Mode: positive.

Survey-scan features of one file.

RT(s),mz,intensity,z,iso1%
698,309.205,3.3e1,-,-
698,286.122,4.2e1,-,-
700,128.952,2.3e1,-,-
700,229.143,2.1e1,-,-
700,158.002,1.9e1,-,-
700,115.967,2.3e1,-,-
700,677.368,1.9e1,-,-
701,598.312,6.5e1,-,-
701,113.964,3.1e1,-,-
701,158.005,2.0e1,-,-
701,653.220,4.5e1,-,-
701,143.959,2.1e1,-,-
702,130.010,1.6e1,-,-
703,619.287,5.2e1,-,-
703,651.223,4.8e1,1,45
703,650.221,4.7e1,-,-
703,654.230,2.0e1,-,-
703,335.267,2.0e1,-,-
705,158.962,5.9e1,-,-
705,521.338,1.8e1,-,-
706,1102.560,3.0e1,-,-
706,353.267,2.2e1,-,-
707,140.998,2.2e1,-,-
707,1114.786,2.1e1,-,-
707,1114.556,2.0e1,-,-
707,139.989,4.8e1,-,-
708,1103.042,4.4e1,2,82
708,113.967,3.8e1,-,-
708,1471.423,1.5e1,-,-
709,1102.808,4.0e1,2,76
709,141.959,3.7e1,-,-
709,128.955,2.6e1,-,-
709,1470.728,1.6e1,-,-
710,1103.065,2.8e1,-,-
711,165.987,1.7e1,-,-
712,115.962,1.9e1,-,-
714,489.145,2.9e1,-,-
715,471.248,7.6e1,-,-
715,434.237,4.7e1,-,-
715,940.487,1.9e1,-,-
715,141.000,1.9e1,-,-
715,158.008,1.6e1,-,-
716,508.277,2.9e1,-,-
716,309.210,2.2e1,-,-
717,261.223,7.8e1,-,-
717,469.147,2.0e1,-,-
717,489.150,3.5e1,-,-
717,143.960,3.1e1,-,-
717,112.522,1.6e1,-,-
717,241.887,1.6e1,-,-
718,616.465,5.5e1,1,42
718,394.352,2.4e1,-,-
718,128.950,2.2e1,-,-
718,621.410,1.8e1,-,-
719,577.399,3.6e1,-,-
719,545.374,2.9e1,1,48
719,555.409,2.2e1,-,-
720,600.446,1.6e1,-,-
720,158.964,4.7e1,-,-
720,113.965,4.3e1,-,-
721,533.366,5.8e1,-,-
722,512.411,7.8e1,-,-
722,542.422,4.8e1,-,-
722,349.298,2.6e1,-,-
722,486.146,1.9e1,-,-
722,331.285,3.2e1,-,-
722,490.337,3.0e1,-,-
722,672.411,2.1e1,-,-
723,151.101,2.0e1,-,-
723,130.968,1.8e1,-,-
723,158.001,1.8e1,-,-
723,446.311,6.0e1,-,-
723,703.381,2.2e1,-,-
723,505.324,1.8e1,-,-
723,461.279,1.7e1,-,-
723,486.399,1.7e1,-,-
724,352.309,5.7e1,-,-
724,184.986,4.2e1,-,-
724,459.332,3.6e1,-,-
724,698.421,1.7e1,-,-
724,402.296,7.5e1,-,-
724,358.262,6.6e1,-,-
725,111.520,3.7e1,-,-
725,128.953,2.3e1,-,-
725,446.319,5.7e1,-,-
725,381.338,5.4e1,-,-
726,397.340,5.5e1,-,-
726,158.006,1.9e1,-,-
727,393.324,3.9e1,-,-
727,140.994,2.5e1,-,-
727,415.303,6.8e1,-,-
727,393.316,4.8e1,-,-
727,110.019,3.8e1,-,-
727,241.889,2.6e1,-,-
728,476.288,2.3e1,-,-
729,350.323,3.1e1,-,-
729,349.296,6.0e1,-,-
729,394.350,5.4e1,-,-
730,619.284,1.8e1,-,-
730,949.614,2.7e1,-,-
